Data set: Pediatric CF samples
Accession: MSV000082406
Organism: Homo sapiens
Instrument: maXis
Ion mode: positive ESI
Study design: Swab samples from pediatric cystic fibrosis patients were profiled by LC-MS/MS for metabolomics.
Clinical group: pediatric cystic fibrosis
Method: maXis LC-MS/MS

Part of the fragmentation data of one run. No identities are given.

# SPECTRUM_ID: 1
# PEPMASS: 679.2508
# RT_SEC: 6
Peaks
mz=365.1333 int=100
mz=337.1033 int=54
mz=366.1365 int=24
mz=338.1090 int=6
//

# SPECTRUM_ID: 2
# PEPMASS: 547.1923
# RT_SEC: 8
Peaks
mz=337.1026 int=100
mz=233.0758 int=18
mz=338.1099 int=11
//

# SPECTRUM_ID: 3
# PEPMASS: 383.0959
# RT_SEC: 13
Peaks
mz=149.0572 int=100
mz=105.0290 int=70
mz=199.0411 int=44
mz=225.0605 int=10
mz=355.1034 int=10
mz=333.2479 int=5
mz=182.0307 int=4
mz=200.0468 int=4
mz=359.2636 int=4
mz=106.0316 int=4
mz=207.0432 int=4
mz=181.0305 int=4
//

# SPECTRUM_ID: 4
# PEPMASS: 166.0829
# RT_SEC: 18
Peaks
mz=103.0498 int=100
mz=120.0756 int=39
mz=91.0490 int=25
mz=104.0532 int=18
mz=102.0418 int=12
mz=77.0341 int=12
mz=119.0674 int=10
mz=93.0653 int=5
mz=121.0735 int=5
mz=78.0375 int=5
//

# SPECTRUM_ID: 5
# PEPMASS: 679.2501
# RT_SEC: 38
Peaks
mz=365.1336 int=100
mz=337.1021 int=51
mz=366.1366 int=17
mz=338.1035 int=9
//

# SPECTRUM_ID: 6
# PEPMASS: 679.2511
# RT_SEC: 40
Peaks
mz=365.1337 int=100
mz=337.1019 int=51
mz=366.1395 int=17
mz=338.1075 int=11
//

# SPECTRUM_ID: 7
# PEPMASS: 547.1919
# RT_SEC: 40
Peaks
mz=337.1030 int=100
mz=338.1061 int=17
mz=233.0785 int=12
//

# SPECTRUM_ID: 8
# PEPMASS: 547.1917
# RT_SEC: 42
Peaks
mz=337.1032 int=100
mz=233.0751 int=16
mz=338.1104 int=13
mz=339.1087 int=5
//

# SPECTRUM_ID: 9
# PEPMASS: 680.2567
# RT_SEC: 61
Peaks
mz=365.1339 int=100
mz=337.1035 int=48
mz=366.1367 int=22
mz=338.1065 int=12
//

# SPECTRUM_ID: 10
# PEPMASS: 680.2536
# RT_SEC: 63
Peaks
mz=365.1339 int=100
mz=337.1020 int=39
mz=366.1371 int=22
mz=338.1057 int=9
//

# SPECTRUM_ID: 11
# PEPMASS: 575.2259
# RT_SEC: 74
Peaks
mz=365.1354 int=100
mz=337.1006 int=87
mz=261.1109 int=42
mz=338.1063 int=35
mz=366.1392 int=27
mz=337.0607 int=6
mz=192.0658 int=5
mz=238.9952 int=5
mz=259.0908 int=5
mz=365.2281 int=5
mz=233.0973 int=5
mz=244.1365 int=5
mz=458.0964 int=5
mz=243.1118 int=4
mz=277.0707 int=4
mz=368.9759 int=4
mz=378.9685 int=4
mz=337.3748 int=4
//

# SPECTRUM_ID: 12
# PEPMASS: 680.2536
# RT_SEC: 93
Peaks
mz=365.1337 int=100
mz=337.1038 int=52
mz=366.1378 int=16
mz=338.1045 int=8
//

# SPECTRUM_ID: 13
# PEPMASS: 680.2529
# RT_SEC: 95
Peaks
mz=365.1347 int=100
mz=337.1030 int=47
mz=366.1378 int=19
mz=338.1067 int=12
//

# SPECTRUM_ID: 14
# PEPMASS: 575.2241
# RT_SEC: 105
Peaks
mz=337.1009 int=100
mz=365.1331 int=56
mz=261.1088 int=55
mz=338.1083 int=25
mz=366.1381 int=21
mz=367.1506 int=7
mz=217.0823 int=6
mz=129.0508 int=6
mz=262.1144 int=6
mz=417.0761 int=5
mz=345.6985 int=5
mz=351.0007 int=5
mz=367.2442 int=5
mz=233.0798 int=5
mz=391.0789 int=5
mz=381.0385 int=4
mz=304.8224 int=4
mz=436.0565 int=4
mz=454.8791 int=4
mz=356.1277 int=4
//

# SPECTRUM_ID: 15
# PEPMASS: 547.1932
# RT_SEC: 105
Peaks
mz=337.1035 int=100
mz=338.1078 int=27
mz=233.0742 int=12
mz=233.1000 int=4
//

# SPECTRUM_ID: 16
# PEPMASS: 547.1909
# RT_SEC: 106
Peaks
mz=337.1022 int=100
mz=233.0786 int=16
mz=338.1056 int=14
mz=339.1095 int=7
//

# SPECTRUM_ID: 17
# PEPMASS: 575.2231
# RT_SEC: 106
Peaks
mz=337.1025 int=100
mz=365.1358 int=77
mz=261.1073 int=44
mz=338.1062 int=32
mz=366.1355 int=16
mz=262.1078 int=7
mz=367.1306 int=7
mz=399.0743 int=7
mz=337.2405 int=6
mz=261.1556 int=6
mz=337.1637 int=5
mz=387.0886 int=5
mz=227.0515 int=4
mz=139.0690 int=4
mz=233.0728 int=4
mz=365.0706 int=4
//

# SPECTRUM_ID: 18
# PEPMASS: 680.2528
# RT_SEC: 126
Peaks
mz=365.1335 int=100
mz=337.1014 int=48
mz=366.1407 int=15
mz=338.1068 int=12
mz=367.1361 int=5
//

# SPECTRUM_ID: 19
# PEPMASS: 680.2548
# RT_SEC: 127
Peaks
mz=365.1337 int=100
mz=337.1022 int=52
mz=366.1366 int=26
mz=338.1043 int=8
//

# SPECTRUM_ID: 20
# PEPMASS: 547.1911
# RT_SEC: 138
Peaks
mz=337.1015 int=100
mz=338.1089 int=22
mz=233.0768 int=10
mz=234.0783 int=5
mz=188.0704 int=4
//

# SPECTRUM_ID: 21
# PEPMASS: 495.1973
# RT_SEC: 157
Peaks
mz=337.1015 int=100
mz=215.0240 int=11
mz=115.0031 int=9
mz=149.0532 int=8
mz=274.9688 int=8
mz=312.0615 int=7
mz=338.1135 int=7
mz=388.8729 int=6
mz=267.1495 int=6
mz=287.0783 int=6
mz=434.9537 int=6
mz=380.9890 int=5
mz=157.0320 int=5
mz=316.9618 int=5
mz=461.1083 int=5
//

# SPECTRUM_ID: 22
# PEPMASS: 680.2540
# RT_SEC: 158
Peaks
mz=365.1332 int=100
mz=337.1041 int=53
mz=366.1363 int=24
mz=338.1061 int=10
//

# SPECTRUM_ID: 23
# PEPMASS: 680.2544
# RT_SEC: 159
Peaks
mz=365.1339 int=100
mz=337.1031 int=47
mz=366.1364 int=22
mz=338.1076 int=11
//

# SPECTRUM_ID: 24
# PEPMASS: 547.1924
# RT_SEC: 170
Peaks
mz=337.1009 int=100
mz=233.0764 int=23
mz=338.1023 int=20
mz=318.9843 int=5
mz=199.1078 int=5
mz=339.1061 int=4
//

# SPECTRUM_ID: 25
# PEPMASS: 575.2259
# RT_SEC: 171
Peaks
mz=365.1337 int=100
mz=337.1023 int=87
mz=261.1069 int=46
mz=338.1063 int=20
mz=262.1086 int=19
mz=366.1365 int=14
mz=367.1422 int=9
mz=233.0743 int=8
mz=466.1988 int=6
mz=430.4408 int=5
mz=271.0813 int=5
mz=473.4408 int=5
mz=163.0654 int=5
mz=365.0174 int=5
mz=573.3056 int=5
mz=263.1211 int=5
mz=529.2299 int=5
mz=238.9923 int=5
mz=509.2667 int=4
mz=299.1242 int=4
mz=496.2073 int=4
mz=348.1111 int=4
mz=425.6911 int=4
mz=336.0433 int=4
mz=515.9248 int=4
mz=517.2601 int=4
//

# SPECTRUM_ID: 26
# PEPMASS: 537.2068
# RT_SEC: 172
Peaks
mz=337.1037 int=100
mz=338.1101 int=18
mz=225.1064 int=17
mz=223.0877 int=8
mz=399.1104 int=5
//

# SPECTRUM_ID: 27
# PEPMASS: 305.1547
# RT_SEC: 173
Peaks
mz=305.1523 int=100
mz=217.0743 int=11
mz=106.0373 int=11
mz=189.0903 int=9
mz=243.0309 int=9
mz=112.0556 int=9
mz=98.9692 int=9
mz=174.0570 int=9
mz=147.0501 int=9
mz=220.0082 int=8
mz=266.0844 int=8
mz=258.9827 int=8
mz=196.9841 int=8
mz=196.9467 int=7
mz=150.0229 int=7
mz=111.0758 int=7
mz=97.0953 int=7
mz=125.0543 int=7
mz=194.1087 int=7
mz=167.0984 int=7
mz=175.9382 int=7
mz=148.1055 int=6
mz=150.0564 int=6
mz=154.0409 int=6
mz=212.9865 int=6
mz=246.1191 int=6
mz=155.0994 int=6
mz=178.9895 int=5
mz=185.0763 int=5
mz=295.8692 int=5
mz=252.1021 int=5
mz=271.0391 int=5
//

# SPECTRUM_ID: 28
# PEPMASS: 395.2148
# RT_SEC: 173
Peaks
mz=393.2079 int=100
mz=266.1238 int=30
mz=155.0918 int=26
mz=199.1039 int=23
mz=249.0917 int=17
mz=287.0898 int=13
mz=335.1350 int=12
mz=296.0860 int=11
mz=347.1723 int=10
mz=247.0299 int=10
mz=183.8687 int=9
mz=86.0915 int=9
mz=233.1032 int=9
mz=217.0816 int=9
mz=163.0210 int=9
mz=233.0792 int=8
mz=133.0807 int=8
mz=281.0704 int=8
mz=194.9251 int=8
mz=299.1162 int=8
mz=328.0531 int=8
mz=219.0998 int=8
mz=238.0519 int=8
mz=116.0669 int=7
mz=330.0231 int=7
mz=84.0772 int=7
mz=163.0746 int=7
mz=276.0269 int=7
mz=110.0653 int=7
mz=245.0208 int=7
mz=267.1260 int=7
mz=321.1771 int=7
mz=105.0303 int=7
mz=251.0383 int=7
mz=376.0518 int=7
mz=125.0550 int=7
//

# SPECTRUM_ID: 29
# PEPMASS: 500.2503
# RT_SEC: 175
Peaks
mz=261.1101 int=100
mz=337.0984 int=56
mz=403.2141 int=35
mz=268.1544 int=32
mz=315.1257 int=30
mz=389.7031 int=30
mz=422.3959 int=30
mz=331.1474 int=30
mz=287.0527 int=28
mz=205.0947 int=28
mz=150.0935 int=27
mz=351.1377 int=27
mz=361.0144 int=27
mz=361.0696 int=27
mz=237.1137 int=27
mz=313.0515 int=27
mz=257.1810 int=26
mz=372.1955 int=26
mz=423.1010 int=26
mz=484.9889 int=26
mz=228.0902 int=25
mz=235.0476 int=25
mz=286.1612 int=25
mz=455.1380 int=25
mz=284.1461 int=24
mz=303.1930 int=24
mz=257.0656 int=24
mz=346.9391 int=24
mz=498.1290 int=23
mz=149.0465 int=23
mz=318.1391 int=23
mz=141.0876 int=22
mz=280.0662 int=22
mz=359.2515 int=22
mz=181.0461 int=22
mz=222.0336 int=22
//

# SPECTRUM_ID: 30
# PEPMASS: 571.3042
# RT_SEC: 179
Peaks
mz=230.1092 int=100
mz=337.1032 int=75
mz=365.1295 int=41
mz=215.1356 int=36
mz=569.3082 int=16
mz=243.1265 int=15
mz=261.1047 int=13
mz=249.1101 int=13
mz=197.1291 int=11
mz=181.0478 int=11
mz=211.0923 int=9
mz=213.1091 int=9
mz=133.0560 int=8
mz=545.0421 int=8
mz=342.9378 int=8
mz=300.0675 int=8
mz=323.1975 int=8
mz=361.2012 int=8
mz=137.0568 int=8
mz=313.0578 int=7
mz=235.1014 int=7
mz=149.0566 int=7
mz=323.1477 int=7
mz=130.1061 int=7
mz=199.0208 int=7
mz=325.2014 int=7
mz=353.2046 int=7
mz=163.0120 int=7
mz=338.1071 int=7
mz=284.1776 int=7
mz=144.0602 int=7
mz=313.0848 int=6
mz=330.1050 int=6
mz=551.1864 int=6
mz=555.2416 int=6
mz=217.0802 int=6
//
